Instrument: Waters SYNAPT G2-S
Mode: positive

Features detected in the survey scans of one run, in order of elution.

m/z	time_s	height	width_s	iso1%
891.221	99	1.6e3	9	-
407.072	99	1.5e3	11	-
860.709	99	1.5e3	6	-
379.962	99	1.3e3	4	-
244.079	99	1.1e3	8	-
377.964	100	5.6e3	14	-
981.272	100	3.9e3	49	-
1055.291	100	2.6e3	49	-
361.990	100	2.0e3	13	-
905.683	100	1.9e3	45	-
910.250	100	1.8e3	39	-
984.270	100	1.6e3	21	-
579.349	100	1.4e3	38	-
354.226	101	6.0e3	27	26
854.165	101	1.9e3	37	-
907.196	101	1.5e3	8	-
1145.747	101	1.5e3	21	-
892.536	101	1.3e3	13	-
512.412	101	1.1e3	7	-
414.960	102	6.2e3	16	-
589.161	102	4.0e3	13	-
1193.284	102	3.6e3	7	63
472.919	102	3.1e3	14	-
220.096	102	3.1e3	29	-
374.251	102	2.7e3	31	-
1177.309	102	2.7e3	8	-
400.984	102	2.7e3	17	-
705.128	102	2.5e3	22	-
781.145	102	2.2e3	25	-
776.981	102	2.0e3	5	-
631.115	102	1.2e3	7	-
611.146	103	8.8e3	8	30
280.153	103	7.3e3	28	-
701.051	103	6.5e3	7	28
929.183	103	6.1e3	8	39
219.112	103	5.2e3	6	-
398.986	103	4.7e3	17	-
717.025	103	4.4e3	6	-
147.091	103	4.3e3	12	-
913.209	103	3.7e3	7	-
